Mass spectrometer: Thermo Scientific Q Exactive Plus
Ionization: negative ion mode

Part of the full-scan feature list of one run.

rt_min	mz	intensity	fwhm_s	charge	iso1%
15.52	124.0015	4.5e5	4	-	-
15.52	84.9907	1.7e5	3	-	-
15.56	84.9907	1.6e5	3	-	-
15.58	90.0097	2.6e5	2	-	-
15.58	131.0362	1.6e5	2	-	-
15.58	145.0519	1.5e5	3	-	-
15.58	116.0254	1.4e5	2	-	-
15.58	83.0251	1.4e5	3	-	-
15.58	92.0254	9.4e4	2	-	-
15.58	141.0207	8.7e4	2	-	-
15.61	144.9234	5.0e5	4	-	-
15.61	107.0363	1.2e5	5	-	-
15.63	457.2263	2.1e5	2	1	26
15.63	393.2778	1.2e5	2	1	20
15.63	559.4731	1.1e5	5	1	43
15.63	99.9258	1.0e5	5	-	-
15.63	144.9234	5.8e5	2	-	-
15.63	653.5110	1.3e5	5	1	38
15.64	124.0015	3.0e5	2	-	-
15.64	84.9907	1.4e5	6	-	-
15.67	106.0410	9.3e5	2	-	-
15.69	124.0016	3.3e5	3	-	-
15.71	89.0244	8.6e4	3	-	-
15.80	84.9907	1.4e5	6	-	-
15.81	145.0519	1.1e5	1	1	9
15.81	89.0244	8.8e4	5	-	-
15.81	107.0363	8.8e4	5	-	-
15.81	131.0363	9.2e4	1	1	8
15.81	90.0097	9.1e4	1	1	5
15.83	124.0016	3.7e5	13	-	-
15.85	144.9235	3.3e5	3	-	-
15.85	106.0410	2.5e5	2	-	-
15.86	639.5318	1.4e5	7	1	43
15.89	169.0255	5.5e5	24	-	-
15.89	145.0518	1.1e5	2	-	-
15.89	131.0362	9.7e4	1	-	-
15.89	90.0097	9.5e4	1	-	-
15.90	84.9907	1.4e5	3	-	-
15.94	90.0097	1.5e5	2	-	-
15.94	131.0363	9.7e4	4	-	-
15.98	144.9235	2.9e5	4	-	-
16.00	124.0015	3.7e5	7	1	4
16.00	327.2906	1.6e5	3	1	23
16.01	106.0410	2.6e5	2	-	-
16.04	90.0097	1.6e5	2	-	-
16.04	131.0362	1.2e5	2	-	-
16.04	116.0254	1.0e5	2	-	-
16.05	183.9344	1.7e5	3	-	-
16.05	84.9907	1.6e5	7	-	-
16.06	144.9235	8.5e5	2	-	-
16.07	525.3257	1.9e5	4	1	31
16.07	383.1896	1.3e5	5	1	24
16.07	145.9236	1.0e5	7	1	11
16.07	100.9336	1.0e6	7	-	-
16.07	116.9208	1.9e5	5	-	-
16.07	116.9285	1.3e5	5	-	-
16.07	99.9258	1.1e5	4	1	7
16.08	231.9317	1.5e5	5	-	-
16.08	339.2000	1.5e5	3	1	21
16.08	265.1480	1.2e5	4	1	15
16.08	101.9337	1.1e5	7	1	7
16.08	131.0363	9.1e4	1	-	-
16.09	591.3901	3.3e5	3	1	39
16.11	106.0410	8.1e5	3	-	-
16.12	196.0364	2.3e5	6	1	7
16.13	169.0255	5.0e5	5	-	-
16.13	124.0016	3.0e5	3	-	-
16.15	106.0410	8.1e5	2	-	-
16.16	169.0255	5.1e5	11	-	-
16.16	144.9234	3.6e5	4	-	-
16.19	90.0097	1.5e5	1	-	-
16.19	145.0520	1.2e5	1	1	5
16.19	116.0254	9.3e4	2	-	-
16.22	84.9907	1.3e5	5	-	-
16.23	124.0015	3.6e5	7	-	-
16.25	196.0364	2.3e5	6	1	8
16.27	144.9234	3.4e5	7	-	-
16.33	106.0410	1.1e6	2	-	-
16.35	84.9908	1.2e5	3	-	-
16.36	605.4060	1.1e5	3	1	44
16.38	112.9855	1.1e6	13	-	-
16.38	169.0255	5.1e5	56	-	-
16.39	106.0410	9.0e5	2	-	-
16.39	131.0363	1.0e5	2	-	-
16.40	90.0097	9.7e4	2	-	-
16.41	485.2826	1.8e5	11	1	33
16.44	144.9234	3.8e5	9	-	-
16.44	84.9907	1.6e5	6	-	-
16.45	90.0097	1.9e5	3	-	-
16.45	145.0517	1.8e5	2	1	6
16.45	131.0360	1.7e5	2	-	-
16.45	107.0363	1.2e5	3	-	-
16.45	116.0253	9.7e4	2	-	-
16.45	130.0410	9.5e4	2	-	-
16.49	639.5316	1.3e5	7	1	39
16.51	90.0097	8.9e4	4	-	-
16.54	106.0410	7.5e5	2	-	-
16.58	196.0363	1.9e5	6	1	8
16.58	131.0362	1.1e5	3	-	-
16.58	90.0097	1.1e5	3	-	-
16.58	145.0519	8.9e4	3	1	8
16.59	144.9234	3.9e5	10	-	-
16.62	443.2473	2.1e5	5	1	31
16.62	528.2638	1.3e5	5	1	39
16.62	489.2529	1.2e5	6	1	34
16.63	90.0097	1.1e5	2	-	-
16.66	124.0015	5.7e5	30	-	-
16.67	131.0362	9.0e4	1	-	-
16.68	84.9907	2.4e5	17	-	-
16.68	90.0097	9.8e4	1	-	-
16.68	89.0244	8.7e4	11	-	-
16.70	144.9234	4.1e5	3	-	-
16.73	145.0516	1.0e5	2	-	-
16.74	144.9234	4.4e5	3	-	-
16.76	607.4216	1.4e5	5	1	39
16.76	90.0097	8.8e4	2	-	-
16.80	144.9234	4.4e5	4	-	-
16.84	84.9907	2.8e5	5	-	-
16.86	84.9907	2.9e5	2	-	-
16.87	144.9234	4.5e5	4	-	-
16.87	131.0362	9.1e4	3	-	-
16.87	145.0519	9.2e4	3	-	-
16.90	84.9907	2.8e5	3	-	-
16.94	90.0097	1.6e5	4	-	-
16.95	84.9907	3.6e5	4	-	-
16.99	144.9234	4.9e5	7	-	-
17.00	106.0410	8.2e5	2	1	8
17.01	145.0520	9.0e4	3	1	8
17.03	116.9208	1.1e5	51	-	-
17.04	106.0410	6.6e5	2	-	-
17.06	90.0097	1.4e5	3	-	-
17.06	131.0361	8.9e4	2	-	-
17.07	581.5150	1.7e5	7	1	39
17.07	84.0090	1.0e6	3	-	-
17.08	84.9907	4.2e5	9	-	-
17.09	144.9234	5.5e5	6	-	-
17.11	106.0410	7.2e5	2	-	-
17.12	151.9965	1.4e5	16	-	-
17.13	116.9208	1.3e5	4	-	-
17.14	106.0410	9.8e5	2	-	-
17.14	90.0097	1.0e5	3	-	-
17.14	131.0359	8.7e4	2	-	-
17.17	84.9907	4.9e5	7	-	-
17.17	653.5472	1.5e5	5	1	39
17.18	106.0410	2.7e5	2	-	-
17.20	80.0118	8.7e4	22	-	-
17.20	124.0015	1.1e6	21	1	3
17.20	191.0075	6.0e5	21	1	6
17.20	84.9907	5.7e5	6	-	-
17.20	151.9965	1.8e5	6	-	-
17.20	152.9781	1.6e5	19	1	2
17.20	101.9808	9.5e4	16	-	-
17.21	298.0057	3.2e5	29	1	10
17.21	90.0097	2.3e5	3	-	-
17.21	131.0363	1.6e5	2	1	7
17.21	173.9784	1.4e5	19	1	5
17.21	145.0519	1.3e5	2	1	9
17.21	365.9931	1.1e5	11	1	11
17.21	116.0254	1.1e5	2	-	-
17.21	212.9894	9.9e4	22	1	7
17.21	107.0444	9.5e4	5	-	-
17.21	130.0410	9.0e4	2	-	-
17.22	405.0040	1.5e5	22	1	12
17.22	258.9949	1.1e5	20	1	10
17.22	219.9840	1.1e5	19	-	-
17.22	145.9835	1.1e5	22	1	4
17.22	326.9823	1.1e5	15	1	11
17.26	144.9234	7.4e5	10	-	-
17.26	116.9284	1.4e5	36	-	-
17.26	99.9258	1.2e5	31	-	-
17.26	90.0097	2.0e5	2	-	-
17.26	131.0362	1.6e5	2	-	-
17.26	145.0519	1.1e5	2	-	-
17.26	116.0253	8.8e4	3	-	-
17.29	660.4478	2.3e5	5	1	47
17.29	84.9908	1.9e5	3	-	-
17.30	621.4368	5.1e5	5	1	40
17.34	106.0410	1.1e6	3	1	5
17.35	84.0090	9.6e5	7	1	4
17.36	405.0041	1.2e5	3	1	11
17.37	84.0090	9.6e5	3	-	-
17.37	84.9907	6.7e5	4	-	-
17.37	152.9781	2.0e5	3	1	3
17.37	151.9965	2.0e5	10	-	-
17.41	106.0410	5.6e5	2	1	5
17.41	90.0097	9.0e4	2	-	-
17.49	106.0410	4.2e5	2	1	6
17.51	84.9907	8.5e5	9	-	-
17.51	84.0090	5.0e5	6	-	-
17.52	653.5471	6.2e5	9	1	42
17.52	614.5361	1.8e5	10	-	-
17.53	80.0118	1.7e5	18	-	-
17.53	101.9808	1.7e5	11	-	-
17.53	106.0410	5.5e5	3	-	-
17.53	116.9284	1.2e5	6	-	-
17.53	90.0097	1.0e5	2	-	-
17.56	100.9855	9.5e4	6	-	-
17.57	191.0074	1.1e6	41	-	-
17.57	144.9234	7.3e5	7	-	-
17.57	151.9964	3.2e5	6	-	-
17.58	84.9907	9.8e5	7	-	-
17.61	84.9907	8.1e5	2	-	-
17.61	84.0090	8.1e5	7	-	-
17.65	144.9234	8.1e5	5	-	-
17.65	151.9965	2.9e5	7	-	-
17.67	84.0090	9.2e5	2	-	-
17.67	106.0409	7.6e5	2	-	-
17.69	90.0097	2.3e5	2	-	-
17.69	131.0362	2.2e5	2	-	-
17.69	145.0519	1.8e5	2	-	-
17.69	107.0444	1.5e5	4	-	-
17.69	130.0410	1.3e5	2	-	-
17.69	116.0253	1.2e5	2	-	-
17.69	107.0363	1.2e5	2	-	-
17.69	120.0566	9.0e4	3	-	-
17.72	131.0362	1.4e5	2	-	-
17.72	145.0518	1.4e5	2	-	-
17.72	83.0251	9.2e4	3	-	-
17.73	84.0091	9.7e5	2	-	-
17.73	144.9234	8.2e5	3	-	-
17.73	99.9258	1.4e5	11	1	5
17.76	84.0090	9.5e5	4	-	-
17.76	116.9284	1.7e5	20	-	-
17.77	144.9234	8.7e5	10	-	-
17.78	151.9965	3.0e5	5	-	-
17.81	84.0091	8.6e5	2	-	-
17.82	90.0097	1.9e5	3	-	-
17.82	131.0362	1.7e5	3	-	-
17.82	116.0253	1.1e5	3	-	-
17.83	100.9336	9.6e5	3	-	-
17.83	145.0518	1.4e5	1	-	-
17.84	169.0255	2.7e5	31	-	-
17.88	84.0090	9.5e5	11	1	4
17.88	196.0363	1.8e5	9	-	-
17.92	106.0410	1.1e6	3	1	5
17.96	89.0244	1.2e5	28	1	5
17.97	151.9965	3.3e5	7	-	-
17.98	90.0097	2.9e5	2	-	-
17.98	131.0361	2.1e5	2	-	-
17.98	145.0517	1.6e5	2	-	-
17.98	116.0254	1.3e5	2	-	-
17.98	130.0410	1.1e5	4	-	-
17.98	107.0363	8.9e4	4	-	-
18.00	84.9907	9.2e5	9	-	-
18.00	298.0057	4.5e5	30	-	-
18.00	142.9676	2.1e5	4	1	3
18.00	212.9894	1.4e5	30	1	9
18.00	145.9835	1.4e5	30	-	-
18.00	405.0040	2.2e5	28	1	13
18.00	191.9891	9.6e4	30	-	-
18.00	472.9914	8.9e4	25	-	-
18.02	326.9822	4.2e5	29	1	9
18.02	173.9784	3.7e5	29	-	-
18.02	116.9284	3.0e5	5	-	-
18.02	258.9948	2.7e5	30	1	8
18.02	365.9931	2.7e5	28	1	10
18.02	433.9804	1.8e5	24	1	12
18.02	394.9696	2.8e5	4	1	10
18.02	220.9656	2.1e5	8	-	-
18.02	462.9572	1.6e5	4	1	10
18.02	241.9659	1.4e5	24	-	-
18.02	501.9681	1.1e5	3	1	14
18.02	530.9447	1.0e5	2	-	-
18.02	569.9554	8.6e4	3	-	-
18.03	145.9236	1.1e6	2	-	-
18.03	98.9391	9.1e5	2	-	-
18.03	141.9237	8.0e5	2	-	-
18.03	139.9445	6.3e5	2	-	-
18.03	113.9261	5.7e5	2	-	-
18.03	98.9490	4.2e5	2	-	-
18.03	142.9289	4.0e5	2	-	-
18.03	93.0093	3.9e5	2	-	-
18.03	117.9191	3.2e5	2	-	-
18.03	251.9218	2.8e5	2	-	-
18.03	132.9232	2.2e5	2	-	-
18.03	184.9344	2.1e5	2	-	-
18.03	248.9733	1.8e5	3	-	-
18.03	212.9373	1.3e5	5	-	-
18.03	181.9399	1.0e5	2	-	-
18.03	343.9722	9.6e4	2	-	-
18.03	275.9849	9.2e4	2	-	-
18.04	293.1794	8.4e5	3	1	12
18.04	119.9469	7.1e5	2	-	-
18.04	94.9808	5.9e5	2	-	-
18.04	311.1688	5.7e5	3	1	23
18.04	135.8947	5.4e5	2	-	-
18.04	479.3199	5.1e5	3	1	31
18.04	135.9709	5.0e5	3	-	-
18.04	168.9866	4.4e5	3	-	-
18.04	497.2944	4.4e5	4	1	25
18.04	219.9839	4.4e5	32	1	4
18.04	212.9109	3.9e5	2	-	-
18.04	536.3054	3.8e5	4	1	42
18.04	309.1742	2.9e5	3	-	-
18.04	132.9002	2.6e5	2	-	-
18.04	550.2840	2.5e5	3	-	-
18.04	495.2789	2.5e5	3	1	30
18.04	493.3356	2.1e5	5	1	34
18.04	337.2057	1.9e5	4	-	-
18.04	552.3005	1.6e5	3	-	-
18.04	304.9615	1.5e5	2	-	-
18.04	491.3202	1.5e5	4	-	-
18.04	513.2896	1.5e5	3	-	-
18.04	121.0043	1.4e5	3	-	-
18.04	137.8918	1.4e5	2	-	-
18.04	372.9488	1.4e5	2	-	-
18.04	321.2105	1.3e5	4	-	-
18.04	511.2732	1.2e5	4	-	-
18.04	493.2635	1.0e5	3	-	-
18.04	477.3043	9.7e4	5	-	-
18.04	353.2004	9.3e4	4	-	-
18.04	572.3026	8.6e4	4	-	-
18.06	325.1844	9.7e5	4	1	20
18.06	588.8979	9.2e5	3	-	-
18.06	339.1999	9.1e5	3	1	18
18.06	533.2921	9.0e5	4	1	31
18.06	287.9715	8.1e5	6	-	-
18.06	355.9588	7.3e5	5	-	-
18.06	94.9250	7.0e5	4	-	-
18.06	152.9781	6.2e5	10	-	-
18.06	173.9262	5.3e5	4	-	-
18.06	423.9462	4.4e5	4	-	-
18.06	656.8853	4.3e5	3	-	-
18.06	794.5326	4.2e5	4	1	51
18.06	163.8975	4.1e5	2	-	-
18.06	345.9300	4.1e5	5	-	-
18.06	333.9381	4.0e5	3	-	-
18.06	491.9337	3.9e5	3	-	-
18.06	601.2793	3.4e5	3	-	-
18.06	119.9075	3.1e5	3	-	-
18.06	108.0067	3.0e5	4	-	-
18.06	277.9426	3.0e5	5	-	-
18.06	265.9507	2.8e5	3	-	-
18.06	493.2938	2.7e5	4	-	-
18.06	401.9255	2.7e5	3	-	-
18.06	467.2778	2.5e5	3	-	-
18.06	141.9677	2.5e5	5	-	-
18.06	762.5572	2.3e5	3	1	50
18.06	129.9364	2.3e5	3	-	-
18.06	812.5435	2.1e5	3	1	51
18.06	559.9210	2.1e5	4	-	-
18.06	229.9373	2.0e5	8	-	-
18.06	509.2921	2.0e5	4	1	34
18.06	297.1530	2.0e5	3	-	-
18.06	332.9219	2.0e5	3	-	-
18.06	469.9128	1.9e5	3	-	-
18.06	714.5078	1.8e5	4	1	49
18.06	627.9079	1.6e5	3	-	-
18.06	256.9974	1.5e5	4	-	-
18.06	738.5075	1.5e5	3	1	46
18.06	325.9064	1.5e5	3	-	-
18.06	549.2869	1.5e5	4	-	-
18.06	433.3452	1.3e5	4	-	-
18.06	736.5188	1.2e5	3	-	-
18.06	547.2707	1.2e5	4	-	-
18.06	233.9359	1.0e5	5	-	-
18.06	716.5228	9.9e4	5	1	63
18.06	121.9046	9.8e4	4	-	-
18.06	537.9012	9.8e4	2	-	-
18.06	690.5077	9.7e4	4	-	-
18.06	393.1716	9.5e4	2	-	-
18.06	447.2519	9.2e4	4	-	-
18.06	174.9264	9.0e4	4	-	-
18.06	333.1356	9.0e4	3	-	-
18.06	721.5026	8.9e4	4	-	-
18.06	383.8648	8.7e4	3	-	-
18.07	299.9192	9.5e5	3	-	-
18.07	136.8631	8.0e5	3	-	-
18.07	599.3205	4.9e5	4	1	31
18.07	367.9063	4.7e5	2	-	-
18.07	810.5742	4.5e5	3	1	45
18.07	394.8906	4.3e5	3	-	-
18.07	362.8756	3.3e5	5	-	-
18.07	326.9034	3.1e5	3	-	-
18.07	782.5423	3.1e5	4	-	-
18.07	232.9313	2.9e5	9	-	-
18.07	796.5564	2.1e5	4	1	50
18.07	123.9020	2.1e5	5	-	-
18.07	257.9192	1.5e5	4	-	-
18.07	462.8781	1.4e5	2	-	-
18.07	137.0357	1.3e5	3	-	-
18.07	923.5591	1.2e5	2	-	-
18.07	128.9597	1.1e5	4	-	-
18.07	98.9069	1.1e5	5	-	-
18.07	264.9345	1.0e5	4	-	-
18.07	138.8602	9.6e4	3	-	-
18.07	530.8657	9.1e4	2	-	-
18.08	146.9234	6.9e5	7	-	-
18.08	174.9562	4.5e5	6	-	-
18.08	189.9317	3.4e5	4	-	-
18.08	155.8743	3.0e5	3	-	-
18.08	258.9160	2.6e5	4	-	-
18.08	90.9336	2.3e5	7	-	-
18.08	158.9786	2.0e5	3	-	-
18.08	157.8722	1.6e5	3	-	-
18.08	145.9418	1.3e5	6	-	-
18.08	148.9391	9.6e4	5	-	-
18.08	340.8601	9.6e4	3	-	-
18.08	89.9257	9.3e4	8	-	-
18.08	92.9290	9.1e4	4	-	-
